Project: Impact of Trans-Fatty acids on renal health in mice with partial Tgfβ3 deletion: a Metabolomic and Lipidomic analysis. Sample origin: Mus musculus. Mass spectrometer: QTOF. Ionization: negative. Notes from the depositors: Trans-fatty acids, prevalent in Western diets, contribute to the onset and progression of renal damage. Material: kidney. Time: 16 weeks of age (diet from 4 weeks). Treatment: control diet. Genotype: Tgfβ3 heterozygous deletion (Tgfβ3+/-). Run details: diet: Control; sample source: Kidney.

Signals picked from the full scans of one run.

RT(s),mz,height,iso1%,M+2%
69,480.970,2.4e3,-,-
70,309.207,3.3e3,22,-
70,371.208,2.3e3,-,-
70,393.115,1.2e3,-,-
70,411.105,9.6e2,-,-
71,516.273,1.6e3,-,-
71,540.273,1.4e3,-,-
72,387.286,1.3e3,-,-
72,158.944,1.3e3,-,-
72,129.976,1.1e3,-,-
72,295.138,1.1e3,-,-
73,313.238,1.3e3,-,-
73,628.326,9.8e2,55,-
75,147.902,1.1e3,-,-
76,530.967,2.0e3,-,-
76,529.129,9.8e2,-,-
77,594.962,1.0e3,-,-
77,240.061,9.8e2,-,-
79,335.223,2.1e3,20,-
79,359.222,1.5e3,-,-
80,102.934,9.6e2,-,-
81,269.213,1.1e3,-,-
83,333.136,2.3e3,-,-
83,1186.149,2.0e3,34,-
83,350.126,1.3e3,-,-
87,644.959,1.1e3,-,-
88,294.209,1.1e3,-,-
89,580.964,1.6e3,-,-
92,323.169,2.1e3,-,-
92,279.234,2.0e3,-,-
92,229.011,1.3e3,-,-
92,253.182,9.7e2,-,-
93,333.145,2.2e3,-,-
93,303.234,1.9e3,-,-
93,377.162,1.5e3,-,-
93,401.133,1.1e3,-,-
94,239.905,1.1e3,-,-
94,442.107,1.0e3,-,-
95,293.212,3.2e3,22,-
95,271.228,1.5e3,-,-
95,917.520,1.3e3,63,-
95,411.088,1.1e3,-,-
96,100.953,1.0e3,-,-
96,341.211,1.0e3,-,-
96,321.181,1.0e3,-,-
96,323.126,9.6e2,-,-
97,279.164,3.3e3,16,-
97,184.004,1.2e3,-,-
98,317.212,1.3e3,-,-
98,275.169,1.2e3,-,-
99,485.140,1.8e3,-,-
99,440.151,1.0e3,-,-
99,421.187,9.7e2,-,-
100,277.184,1.9e3,-,-
101,492.355,1.3e3,-,-
102,255.233,3.8e3,25,-
102,694.956,1.2e3,-,-
103,379.157,2.3e3,-,-
103,457.100,1.1e3,-,-
104,485.279,3.7e3,31,-
104,183.012,3.0e3,-,-
104,393.172,2.8e3,30,-
104,573.332,1.5e3,-,-
104,630.962,1.3e3,-,-
105,343.228,2.3e3,36,-
105,529.305,2.2e3,33,-
105,197.028,2.1e3,-,-
107,180.900,1.8e3,-,-
107,498.262,9.9e2,-,-
108,248.081,2.7e3,33,-
109,471.115,1.0e3,-,-
109,285.040,1.0e3,-,-
109,170.871,9.8e2,-,-
111,239.903,1.0e3,-,-
112,298.247,1.5e3,-,-
113,619.290,1.4e3,40,-
114,281.249,2.3e3,23,-
114,361.167,1.2e3,-,-
115,102.934,1.1e3,-,-
116,421.227,3.2e3,20,-
116,235.926,1.6e3,-,-
118,303.031,1.3e3,-,-
119,386.238,1.9e3,26,-
119,291.200,1.2e3,-,-
120,531.273,2.6e3,33,-
121,211.021,1.7e3,-,-
121,317.213,1.3e3,-,-
121,262.859,9.6e2,-,-
122,410.238,1.9e3,-,-
123,393.172,2.9e3,25,-
123,119.010,1.1e3,-,-
125,180.919,1.4e3,-,-
125,331.028,1.4e3,-,-
125,657.370,1.0e3,-,-
126,680.957,1.2e3,-,-
127,538.315,2.6e3,43,-
128,343.229,1.3e3,-,-
128,152.994,1.3e3,-,-
129,744.952,1.3e3,-,-
130,502.285,3.7e3,19,-
130,569.270,1.6e3,-,-
130,598.253,1.5e3,-,-
130,680.318,1.1e3,55,-
131,279.233,2.3e3,-,-
131,299.260,2.2e3,32,-
131,645.202,1.7e3,-,-
132,362.237,2.9e3,26,-
132,656.318,1.5e3,-,-
132,225.003,1.3e3,-,-
132,664.299,1.0e3,-,-
132,140.900,9.7e2,-,-
133,640.299,1.1e3,-,-
134,571.289,2.0e3,32,-
134,698.387,1.3e3,-,-
137,624.203,2.8e3,36,-
137,623.197,1.1e3,-,-
137,614.249,1.1e3,-,-
138,669.201,2.3e3,30,-
138,622.253,1.8e3,30,-
138,640.249,1.2e3,-,-
139,598.253,1.6e3,-,-
139,655.226,9.6e2,-,-
140,600.203,2.5e3,34,-
140,353.212,2.4e3,-,-
140,645.202,1.9e3,37,-
140,590.248,1.3e3,-,-
140,599.197,1.1e3,-,-
140,616.248,9.8e2,-,-
140,196.038,9.6e2,-,-
141,552.310,3.3e3,33,-
141,92.902,1.0e3,-,-
142,100.953,1.0e3,-,-
142,681.381,9.9e2,58,56
143,614.342,2.5e3,27,-
143,616.301,1.5e3,-,-
144,632.319,1.7e3,32,-
144,694.394,1.5e3,40,-
144,557.289,1.2e3,37,-
145,520.386,1.3e3,-,-
146,469.284,3.4e3,24,-
146,712.405,2.4e3,40,-
146,283.265,1.7e3,-,-
147,680.378,2.8e3,-,-
148,407.188,1.7e3,-,-
148,513.311,1.4e3,-,-
148,606.338,1.1e3,-,-
148,299.025,1.1e3,-,-
148,221.973,9.7e2,-,-
149,388.253,1.6e3,-,-
149,726.419,1.3e3,49,-
149,304.914,1.1e3,-,-
151,608.355,1.9e3,50,-
152,590.345,3.6e3,37,-
152,415.226,9.9e2,-,-
153,445.053,1.4e3,-,-
153,271.228,1.1e3,-,-
153,536.301,9.7e2,-,-
154,720.409,2.3e3,47,-
154,152.994,1.8e3,-,-
155,409.237,3.6e3,26,-
155,526.294,3.6e3,29,-
155,595.188,1.7e3,57,-
155,367.232,1.7e3,-,-
155,433.966,1.2e3,-,-
155,653.302,1.2e3,-,-
155,642.362,9.9e2,-,-
156,597.201,2.1e3,37,-
156,518.250,1.4e3,-,-
156,542.248,1.3e3,-,-
156,551.196,1.2e3,-,-
156,582.235,1.0e3,-,-
157,552.203,2.8e3,35,-
157,550.253,1.5e3,-,-
157,550.315,1.5e3,-,-
157,596.355,1.3e3,-,-
157,568.252,1.2e3,-,-
158,638.368,4.1e3,37,-
158,108.989,2.5e3,-,-
158,417.212,2.3e3,35,-
158,447.251,1.5e3,-,-
158,947.609,1.2e3,56,-
160,606.322,1.9e3,30,-
160,530.305,1.4e3,-,-
160,164.998,9.9e2,-,-
161,640.256,3.6e3,31,-
161,1035.662,1.9e3,63,-
161,671.276,1.8e3,44,-
161,670.289,1.4e3,-,-
161,753.241,1.2e3,-,-
162,90.998,3.7e3,-,-
162,403.049,2.1e3,-,-
162,502.294,1.8e3,-,-
163,154.975,3.1e3,-,-
163,198.966,2.9e3,-,-
163,708.244,1.3e3,-,-
163,262.913,1.1e3,-,-
163,311.039,1.1e3,-,-
164,684.408,1.2e3,44,-
168,184.950,2.2e3,-,-
168,734.423,1.0e3,-,-
